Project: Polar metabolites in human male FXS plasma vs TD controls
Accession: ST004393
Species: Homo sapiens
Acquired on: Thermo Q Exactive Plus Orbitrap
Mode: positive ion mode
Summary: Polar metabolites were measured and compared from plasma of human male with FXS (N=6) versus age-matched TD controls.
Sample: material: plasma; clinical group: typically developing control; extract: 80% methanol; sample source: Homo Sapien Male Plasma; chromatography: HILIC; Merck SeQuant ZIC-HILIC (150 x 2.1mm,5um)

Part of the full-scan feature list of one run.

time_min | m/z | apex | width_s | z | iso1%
8.22 | 236.139 | 3.0e5 | 9 | - | -
8.22 | 264.191 | 2.9e5 | 43 | - | -
8.22 | 986.165 | 2.8e5 | 14 | - | -
8.22 | 239.102 | 2.8e5 | 10 | - | -
8.22 | 181.097 | 2.7e5 | 20 | - | -
8.22 | 173.092 | 2.4e5 | 17 | - | -
8.22 | 225.087 | 2.4e5 | 13 | - | -
8.22 | 882.149 | 2.3e5 | 7 | - | -
8.22 | 183.079 | 2.1e5 | 37 | - | -
8.22 | 986.388 | 2.0e5 | 10 | - | -
8.22 | 160.108 | 2.0e5 | 13 | - | -
8.22 | 291.118 | 1.9e5 | 27 | - | -
8.22 | 222.181 | 1.8e5 | 40 | - | -
8.22 | 315.127 | 1.8e5 | 9 | - | -
8.22 | 184.181 | 1.6e5 | 54 | - | -
8.22 | 85.042 | 1.5e5 | 13 | - | -
8.22 | 160.181 | 1.4e5 | 34 | - | -
8.22 | 82.066 | 1.4e5 | 28 | - | -
8.22 | 118.082 | 1.2e5 | 20 | - | -
8.22 | 132.121 | 1.0e5 | 10 | - | -
8.22 | 262.191 | 9.5e4 | 11 | - | -
8.24 | 225.123 | 2.8e5 | 14 | - | -
8.24 | 98.060 | 1.3e5 | 84 | - | -
8.24 | 152.070 | 1.2e5 | 27 | - | -
8.24 | 279.093 | 9.8e4 | 26 | - | -
8.24 | 253.147 | 8.2e4 | 16 | - | -
8.26 | 576.193 | 3.6e5 | 9 | - | -
8.26 | 112.039 | 1.9e5 | 20 | - | -
8.26 | 210.072 | 1.6e5 | 16 | - | -
8.26 | 358.163 | 1.2e5 | 13 | - | -
8.26 | 124.041 | 1.1e5 | 16 | - | -
8.26 | 105.045 | 9.8e4 | 28 | - | -
8.26 | 189.159 | 8.0e4 | 7 | - | -
8.26 | 136.087 | 7.8e4 | 17 | - | -
8.29 | 881.847 | 2.3e5 | 17 | - | -
8.29 | 140.070 | 1.6e5 | 38 | - | -
8.29 | 159.076 | 1.4e5 | 18 | - | -
8.29 | 254.149 | 1.0e5 | 17 | - | -
8.29 | 99.056 | 9.6e4 | 13 | - | -
8.29 | 120.081 | 9.0e4 | 16 | - | -
8.31 | 110.060 | 4.1e5 | 28 | - | -
8.31 | 87.056 | 3.2e5 | 13 | - | -
8.31 | 179.154 | 2.9e5 | 16 | - | -
8.31 | 381.079 | 2.4e5 | 9 | - | -
8.31 | 456.059 | 1.3e5 | 7 | - | -
8.31 | 198.079 | 1.1e5 | 13 | - | -
8.31 | 222.123 | 1.0e5 | 9 | - | -
8.34 | 263.123 | 2.7e5 | 20 | - | -
8.34 | 179.118 | 1.9e5 | 44 | - | -
8.34 | 167.081 | 1.6e5 | 73 | - | -
8.34 | 273.108 | 1.5e5 | 16 | - | -
8.34 | 360.149 | 1.2e5 | 7 | - | -
8.34 | 215.102 | 7.6e4 | 9 | - | -
8.36 | 477.113 | 4.5e5 | 11 | - | -
8.36 | 262.139 | 2.4e5 | 6 | - | -
8.36 | 463.098 | 1.8e5 | 7 | - | -
8.36 | 199.071 | 1.4e5 | 10 | - | -
8.36 | 116.034 | 1.3e5 | 9 | - | -
8.36 | 274.092 | 9.5e4 | 6 | - | -
8.36 | 138.055 | 9.1e4 | 11 | - | -
8.38 | 547.119 | 4.5e5 | 10 | - | -
8.38 | 277.061 | 2.5e5 | 18 | - | -
8.38 | 416.372 | 1.5e5 | 51 | - | -
8.38 | 428.275 | 1.2e5 | 6 | - | -
8.38 | 214.099 | 1.1e5 | 28 | - | -
8.41 | 197.092 | 9.8e4 | 7 | - | -
8.41 | 77.801 | 9.6e4 | 10 | - | -
8.41 | 238.070 | 8.4e4 | 9 | - | -
8.41 | 180.044 | 7.1e4 | 9 | - | -
8.43 | 73.274 | 4.3e5 | 8 | - | -
8.45 | 293.152 | 4.2e5 | 13 | - | -
8.45 | 293.255 | 2.1e5 | 7 | - | -
8.45 | 134.045 | 1.9e5 | 16 | - | -
8.48 | 219.097 | 3.9e5 | 13 | - | -
8.48 | 205.512 | 2.6e5 | 10 | - | -
8.50 | 451.044 | 4.6e5 | 10 | - | -
8.50 | 507.048 | 3.1e5 | 8 | - | -
8.50 | 318.068 | 2.6e5 | 16 | - | -
8.50 | 305.064 | 2.3e5 | 14 | - | -
8.50 | 146.043 | 1.9e5 | 13 | - | -
8.50 | 130.933 | 1.6e5 | 13 | - | -
8.50 | 88.038 | 1.4e5 | 17 | - | -
8.50 | 140.000 | 1.2e5 | 13 | - | -
8.52 | 73.452 | 3.9e5 | 13 | - | -
8.52 | 73.565 | 3.1e5 | 8 | - | -
8.52 | 88.039 | 2.9e5 | 14 | - | -
8.52 | 350.519 | 2.0e5 | 10 | - | -
8.52 | 515.538 | 2.0e5 | 14 | - | -
8.52 | 81.996 | 1.9e5 | 8 | - | -
8.52 | 265.513 | 1.8e5 | 11 | - | -
8.55 | 376.064 | 4.4e5 | 10 | - | -
8.55 | 235.031 | 3.9e5 | 8 | - | -
8.55 | 683.062 | 3.0e5 | 17 | - | -
8.55 | 214.518 | 2.7e5 | 10 | - | -
8.55 | 488.074 | 2.5e5 | 11 | - | -
8.55 | 845.072 | 2.5e5 | 14 | - | -
8.55 | 125.985 | 2.5e5 | 10 | - | -
8.55 | 77.801 | 2.3e5 | 13 | - | -
8.55 | 669.071 | 2.0e5 | 11 | - | -
8.55 | 212.985 | 1.7e5 | 13 | - | -
8.55 | 370.530 | 1.5e5 | 8 | - | -
8.55 | 342.029 | 1.4e5 | 16 | - | -
8.55 | 175.031 | 1.4e5 | 13 | - | -
8.57 | 699.029 | 2.7e5 | 16 | - | -
8.57 | 435.066 | 2.5e5 | 14 | - | -
8.57 | 331.238 | 2.2e5 | 14 | - | -
8.57 | 818.111 | 2.1e5 | 14 | 2 | 105
8.57 | 991.618 | 1.8e5 | 11 | - | -
8.57 | 212.089 | 1.5e5 | 8 | - | -
8.59 | 293.061 | 4.0e5 | 8 | - | -
8.59 | 436.087 | 3.9e5 | 10 | - | -
8.59 | 310.070 | 3.7e5 | 16 | - | -
8.59 | 284.092 | 2.6e5 | 13 | - | -
8.59 | 266.081 | 2.5e5 | 14 | - | -
8.59 | 680.054 | 2.2e5 | 17 | - | -
8.59 | 354.029 | 2.1e5 | 18 | - | -
8.62 | 88.040 | 2.7e5 | 14 | - | -
8.62 | 186.539 | 2.5e5 | 11 | - | -
8.62 | 488.575 | 2.2e5 | 10 | - | -
8.64 | 478.097 | 4.4e5 | 10 | - | -
8.64 | 153.077 | 3.5e5 | 10 | - | -
8.64 | 76.040 | 3.2e5 | 13 | - | -
8.64 | 206.025 | 1.9e5 | 37 | - | -
8.64 | 135.067 | 1.6e5 | 8 | - | -
8.67 | 127.123 | 2.9e5 | 85 | - | -
8.67 | 133.076 | 9.2e4 | 17 | - | -
8.69 | 863.442 | 2.5e5 | 24 | - | -
8.69 | 952.044 | 2.4e5 | 21 | - | -
8.69 | 91.029 | 1.3e5 | 135 | - | -
8.69 | 98.072 | 1.1e5 | 11 | - | -
8.71 | 908.941 | 3.3e5 | 23 | - | -
8.71 | 952.264 | 2.9e5 | 20 | - | -
8.74 | 250.093 | 1.0e5 | 14 | - | -
8.76 | 909.099 | 3.5e5 | 6 | - | -
8.76 | 915.839 | 2.9e5 | 10 | - | -
8.76 | 869.797 | 2.5e5 | 23 | - | -
8.76 | 863.795 | 2.1e5 | 20 | - | -
8.76 | 863.643 | 1.9e5 | 21 | - | -
8.76 | 869.998 | 1.6e5 | 20 | - | -
8.76 | 235.092 | 1.6e5 | 47 | - | -
8.78 | 966.385 | 4.4e5 | 14 | - | -
8.78 | 347.017 | 4.3e5 | 26 | - | -
8.78 | 959.268 | 4.0e5 | 17 | - | -
8.78 | 506.140 | 1.5e5 | 9 | - | -
8.78 | 107.061 | 1.4e5 | 70 | - | -
8.78 | 141.066 | 1.4e5 | 36 | - | -
8.78 | 902.251 | 1.3e5 | 10 | - | -
8.78 | 143.154 | 8.6e4 | 17 | - | -
8.78 | 185.092 | 8.2e4 | 6 | - | -
8.81 | 959.549 | 4.8e5 | 23 | - | -
8.81 | 959.436 | 4.6e5 | 13 | - | -
8.81 | 959.381 | 3.7e5 | 13 | - | -
8.81 | 959.604 | 2.6e5 | 11 | - | -
8.81 | 334.082 | 2.1e5 | 9 | - | -
8.81 | 909.150 | 1.9e5 | 33 | - | -
8.81 | 222.116 | 1.5e5 | 57 | - | -
8.81 | 210.196 | 1.1e5 | 88 | - | -
8.81 | 165.102 | 7.6e4 | 7 | - | -
8.83 | 966.663 | 4.1e5 | 10 | - | -
8.83 | 908.782 | 3.9e5 | 18 | - | -
8.83 | 863.543 | 3.0e5 | 13 | - | -
8.83 | 908.729 | 2.9e5 | 21 | - | -
8.83 | 915.678 | 2.5e5 | 11 | - | -
8.83 | 915.523 | 2.2e5 | 20 | - | -
8.83 | 286.103 | 2.1e5 | 9 | - | -
8.83 | 915.418 | 1.9e5 | 18 | - | -
8.83 | 190.107 | 1.5e5 | 49 | - | -
8.83 | 362.113 | 1.2e5 | 6 | - | -
8.83 | 187.108 | 1.0e5 | 95 | - | -
8.85 | 870.048 | 3.7e5 | 16 | - | -
8.85 | 915.733 | 3.3e5 | 17 | - | -
8.85 | 162.076 | 2.2e5 | 23 | - | -
8.85 | 915.891 | 1.9e5 | 20 | - | -
8.85 | 964.824 | 1.5e5 | 14 | - | -
8.85 | 909.935 | 1.2e5 | 10 | - | -
8.85 | 685.047 | 1.2e5 | 14 | - | -
8.85 | 201.123 | 8.3e4 | 9 | - | -
8.88 | 915.787 | 3.7e5 | 11 | - | -
8.88 | 966.551 | 3.6e5 | 9 | - | -
8.88 | 966.717 | 3.2e5 | 21 | - | -
8.88 | 869.848 | 2.1e5 | 21 | - | -
8.88 | 156.042 | 8.9e4 | 11 | - | -
8.90 | 863.594 | 2.4e5 | 17 | - | -
8.90 | 908.993 | 2.3e5 | 30 | - | -
8.90 | 910.832 | 2.1e5 | 14 | - | -
8.90 | 269.100 | 8.6e4 | 66 | - | -
8.90 | 302.019 | 8.2e4 | 17 | - | -
8.93 | 959.159 | 4.7e5 | 16 | 2 | 67
8.93 | 171.959 | 8.3e4 | 9 | - | -
8.93 | 661.583 | 8.2e4 | 10 | - | -
8.95 | 966.272 | 4.3e5 | 17 | - | -
8.95 | 293.111 | 4.0e5 | 14 | - | -
8.95 | 826.100 | 2.8e5 | 11 | - | -
8.95 | 963.718 | 2.3e5 | 10 | - | -
8.95 | 968.547 | 2.3e5 | 14 | - | -
8.95 | 351.011 | 2.3e5 | 13 | - | -
8.95 | 869.746 | 2.2e5 | 13 | - | -
8.95 | 909.256 | 1.6e5 | 18 | - | -
8.95 | 968.715 | 1.4e5 | 17 | - | -
8.95 | 350.058 | 1.3e5 | 10 | - | -
8.95 | 665.075 | 1.1e5 | 13 | - | -
8.95 | 497.065 | 1.1e5 | 11 | - | -
8.95 | 646.107 | 1.0e5 | 9 | - | -
8.95 | 676.048 | 9.8e4 | 14 | - | -
8.95 | 73.453 | 9.7e4 | 11 | - | -
8.95 | 214.099 | 9.6e4 | 39 | - | -
8.95 | 354.029 | 9.5e4 | 21 | - | -
8.95 | 680.053 | 9.2e4 | 11 | - | -
8.95 | 126.074 | 8.7e4 | 89 | - | -
8.95 | 212.105 | 8.4e4 | 29 | - | -
8.97 | 959.213 | 4.6e5 | 10 | - | -
8.97 | 966.495 | 4.3e5 | 16 | - | -
8.97 | 863.493 | 4.0e5 | 10 | - | -
8.97 | 915.574 | 3.1e5 | 20 | - | -
8.97 | 917.624 | 2.2e5 | 7 | - | -
8.97 | 315.098 | 1.0e5 | 19 | - | -
8.97 | 393.056 | 9.9e4 | 21 | - | -
8.97 | 902.411 | 9.9e4 | 9 | - | -
8.97 | 963.378 | 8.3e4 | 16 | - | -
8.97 | 435.067 | 6.7e4 | 13 | - | -
9.00 | 909.044 | 3.2e5 | 19 | - | -
9.00 | 966.438 | 3.0e5 | 17 | - | -
9.00 | 991.119 | 1.5e5 | 13 | - | -
9.00 | 902.097 | 1.3e5 | 11 | - | -
9.00 | 909.203 | 1.2e5 | 10 | - | -
9.00 | 623.135 | 1.1e5 | 10 | - | -
9.00 | 137.059 | 1.1e5 | 96 | - | -
9.00 | 870.146 | 1.1e5 | 7 | - | -
9.00 | 334.052 | 8.5e4 | 6 | - | -
9.00 | 199.108 | 7.5e4 | 61 | - | -
9.00 | 131.162 | 6.9e4 | 62 | - | -
9.02 | 959.325 | 4.0e5 | 23 | - | -
9.02 | 307.113 | 2.9e5 | 11 | - | -
9.02 | 869.946 | 2.3e5 | 10 | - | -
9.02 | 167.081 | 9.3e4 | 73 | - | -
9.04 | 966.830 | 1.7e5 | 33 | - | -
9.04 | 124.076 | 8.5e4 | 68 | - | -
9.07 | 284.197 | 1.5e5 | 17 | - | -
9.07 | 428.275 | 1.2e5 | 98 | - | -
9.07 | 241.154 | 7.4e4 | 56 | - | -
9.09 | 205.082 | 1.8e5 | 10 | - | -
9.09 | 247.166 | 1.7e5 | 109 | - | -
9.09 | 305.145 | 9.3e4 | 6 | - | -
9.09 | 212.043 | 8.8e4 | 9 | - | -
9.09 | 99.056 | 8.3e4 | 69 | - | -
9.12 | 902.200 | 7.9e4 | 16 | - | -
9.12 | 154.086 | 7.2e4 | 62 | - | -
9.12 | 108.045 | 7.2e4 | 59 | - | -
9.12 | 259.190 | 5.1e4 | 12 | - | -
9.14 | 176.066 | 1.3e5 | 9 | - | -
9.14 | 333.168 | 7.4e4 | 6 | - | -
9.14 | 132.077 | 6.4e4 | 10 | - | -
9.14 | 127.058 | 4.6e4 | 7 | - | -
9.16 | 915.627 | 2.0e5 | 9 | - | -
9.16 | 316.190 | 1.9e5 | 13 | - | -
9.16 | 118.082 | 8.5e4 | 43 | - | -
9.16 | 191.066 | 7.0e4 | 6 | - | -
9.16 | 198.123 | 7.0e4 | 52 | - | -
9.16 | 164.092 | 6.8e4 | 59 | - | -
9.16 | 119.084 | 6.1e4 | 43 | - | -
9.16 | 314.095 | 5.8e4 | 6 | - | -
9.21 | 320.034 | 1.3e5 | 13 | - | -
9.21 | 142.086 | 5.6e4 | 46 | - | -
9.21 | 180.138 | 5.2e4 | 13 | - | -
9.24 | 365.105 | 1.1e5 | 25 | - | -
9.24 | 105.045 | 7.5e4 | 55 | - | -
9.26 | 214.032 | 2.4e5 | 12 | - | -
9.26 | 255.046 | 1.1e5 | 22 | - | -
9.26 | 222.181 | 1.1e5 | 55 | - | -
9.26 | 139.106 | 1.1e5 | 71 | - | -
9.26 | 285.021 | 1.0e5 | 13 | - | -
9.26 | 192.050 | 1.0e5 | 12 | - | -
9.26 | 320.004 | 9.8e4 | 12 | - | -
9.26 | 571.068 | 9.6e4 | 13 | - | -
9.26 | 132.121 | 8.3e4 | 53 | - | -
9.26 | 146.045 | 6.8e4 | 10 | - | -
9.28 | 271.023 | 1.5e5 | 14 | - | -
9.28 | 339.037 | 8.8e4 | 14 | - | -
9.28 | 151.983 | 7.9e4 | 10 | - | -
9.28 | 186.196 | 4.7e4 | 23 | - | -
9.31 | 144.113 | 1.7e5 | 100 | - | -
9.31 | 249.045 | 1.6e5 | 13 | - | -
9.31 | 304.027 | 1.1e5 | 13 | - | -
9.31 | 952.214 | 9.3e4 | 12 | - | -
9.31 | 265.008 | 8.5e4 | 7 | - | -
9.31 | 101.071 | 7.8e4 | 55 | - | -
9.31 | 189.123 | 7.3e4 | 65 | - | -
9.31 | 173.092 | 6.0e4 | 58 | - | -
9.33 | 250.051 | 3.8e5 | 58 | - | -
9.33 | 284.995 | 1.5e5 | 12 | - | -
9.33 | 231.134 | 1.2e5 | 82 | - | -
9.33 | 125.107 | 1.0e5 | 82 | - | -
9.33 | 870.047 | 1.0e5 | 9 | - | -
9.33 | 118.090 | 9.5e4 | 49 | - | -
9.33 | 863.493 | 8.9e4 | 16 | - | -
9.33 | 141.121 | 8.9e4 | 55 | - | -
9.33 | 250.176 | 8.6e4 | 36 | - | -
9.33 | 160.097 | 7.7e4 | 55 | - | -
9.33 | 123.092 | 7.0e4 | 49 | - | -
9.33 | 249.144 | 6.9e4 | 26 | - | -
9.33 | 909.256 | 6.7e4 | 10 | - | -
9.33 | 179.118 | 6.4e4 | 27 | - | -
9.33 | 180.087 | 6.3e4 | 46 | - | -
9.33 | 194.092 | 5.7e4 | 45 | - | -
9.33 | 74.099 | 5.0e4 | 10 | - | -
9.36 | 136.087 | 7.6e4 | 53 | - | -
9.36 | 89.071 | 7.1e4 | 45 | - | -
9.36 | 142.134 | 6.9e4 | 49 | - | -
9.36 | 358.218 | 5.8e4 | 13 | - | -
9.36 | 225.144 | 5.7e4 | 33 | - | -
9.36 | 198.079 | 4.5e4 | 9 | - | -
9.38 | 915.416 | 1.8e5 | 12 | - | -
9.38 | 159.149 | 1.7e5 | 43 | - | -
9.38 | 869.997 | 1.4e5 | 9 | - | -
9.38 | 915.520 | 1.3e5 | 9 | - | -
9.38 | 185.092 | 9.2e4 | 61 | - | -
9.38 | 88.073 | 8.9e4 | 20 | - | -
9.38 | 129.139 | 7.8e4 | 40 | - | -
9.38 | 188.139 | 6.0e4 | 33 | - | -
9.38 | 129.055 | 4.3e4 | 25 | - | -
9.38 | 71.061 | 4.1e4 | 17 | - | -
9.40 | 152.071 | 8.6e4 | 52 | - | -
9.40 | 230.140 | 7.5e4 | 52 | - | -
9.40 | 73.077 | 6.8e4 | 49 | - | -
9.40 | 164.128 | 5.7e4 | 25 | - | -
9.40 | 202.155 | 4.8e4 | 10 | - | -
9.43 | 264.191 | 1.9e5 | 48 | - | -
9.43 | 966.606 | 1.3e5 | 16 | - | -
9.43 | 105.122 | 1.1e5 | 39 | - | -
9.43 | 314.095 | 5.4e4 | 12 | - | -
9.43 | 105.074 | 4.3e4 | 14 | - | -
9.45 | 863.443 | 1.6e5 | 10 | - | -
9.45 | 105.106 | 8.3e4 | 36 | - | -
9.45 | 863.543 | 7.3e4 | 14 | - | -
9.45 | 184.108 | 6.2e4 | 42 | - | -
9.45 | 72.045 | 5.9e4 | 46 | - | -
9.45 | 118.123 | 5.6e4 | 20 | - | -
9.45 | 979.941 | 4.8e4 | 12 | - | -
9.48 | 128.118 | 3.7e5 | 102 | - | -
9.48 | 142.097 | 1.7e5 | 92 | - | -
9.48 | 170.129 | 1.3e5 | 122 | - | -
9.48 | 959.160 | 1.2e5 | 20 | - | -
9.48 | 192.113 | 9.0e4 | 51 | - | -
9.48 | 161.165 | 7.4e4 | 48 | - | -
9.48 | 952.378 | 7.1e4 | 12 | - | -
9.48 | 160.181 | 6.4e4 | 32 | - | -
9.48 | 118.065 | 6.0e4 | 29 | - | -
9.48 | 182.092 | 6.0e4 | 35 | - | -
9.48 | 137.984 | 5.7e4 | 25 | - | -
9.48 | 124.052 | 5.2e4 | 25 | - | -
9.50 | 191.186 | 1.7e5 | 40 | - | -
9.50 | 294.202 | 1.4e5 | 52 | - | -
9.50 | 268.186 | 9.6e4 | 45 | - | -
9.50 | 118.134 | 8.4e4 | 42 | - | -
9.50 | 179.154 | 8.3e4 | 51 | - | -
9.50 | 339.264 | 6.4e4 | 40 | - | -
9.50 | 217.154 | 6.0e4 | 7 | - | -
9.50 | 309.165 | 5.0e4 | 14 | - | -
9.50 | 292.186 | 4.6e4 | 23 | - | -
9.52 | 223.165 | 1.3e5 | 100 | - | -
9.52 | 112.051 | 8.2e4 | 66 | - | -
9.52 | 979.718 | 7.8e4 | 26 | - | -
9.52 | 156.149 | 7.5e4 | 49 | - | -
9.52 | 89.073 | 5.6e4 | 39 | - | -
9.52 | 122.006 | 5.2e4 | 17 | - | -
9.55 | 128.954 | 1.7e5 | 36 | - | -
9.55 | 89.108 | 1.5e5 | 51 | - | -
9.55 | 276.155 | 9.5e4 | 9 | - | -
9.55 | 112.076 | 6.2e4 | 45 | - | -
9.55 | 120.091 | 5.8e4 | 49 | - | -
9.55 | 112.095 | 5.3e4 | 43 | - | -
9.55 | 182.165 | 5.2e4 | 33 | - | -
9.55 | 148.116 | 3.7e4 | 12 | - | -
9.57 | 209.149 | 1.8e5 | 95 | - | -
9.57 | 124.041 | 1.4e5 | 20 | - | -
9.57 | 285.069 | 8.8e4 | 26 | - | -
9.57 | 279.093 | 8.6e4 | 73 | - | -
9.57 | 195.134 | 8.5e4 | 39 | - | -
9.57 | 252.191 | 7.7e4 | 32 | - | -
9.57 | 96.958 | 6.7e4 | 16 | - | -
9.57 | 114.128 | 5.6e4 | 27 | - | -
9.57 | 120.066 | 5.5e4 | 29 | - | -
9.57 | 298.197 | 5.4e4 | 32 | - | -
9.57 | 119.060 | 4.6e4 | 13 | - | -
9.57 | 168.065 | 4.4e4 | 26 | - | -
9.60 | 203.175 | 2.8e5 | 53 | - | -
9.60 | 263.087 | 1.7e5 | 23 | - | -
9.60 | 183.080 | 1.2e5 | 97 | - | -
9.60 | 966.830 | 1.0e5 | 12 | - | -
9.60 | 178.133 | 8.6e4 | 56 | - | -
9.60 | 163.112 | 7.3e4 | 55 | - | -
9.60 | 140.070 | 6.8e4 | 33 | - | -
9.60 | 255.155 | 6.0e4 | 32 | - | -
9.60 | 282.202 | 5.7e4 | 23 | - | -
9.60 | 128.090 | 4.9e4 | 19 | - | -
9.60 | 148.087 | 4.5e4 | 16 | - | -
9.62 | 280.186 | 3.0e5 | 48 | - | -
9.62 | 146.165 | 2.3e5 | 42 | - | -
9.62 | 239.106 | 2.1e5 | 48 | - | -
9.62 | 250.093 | 2.0e5 | 45 | - | -
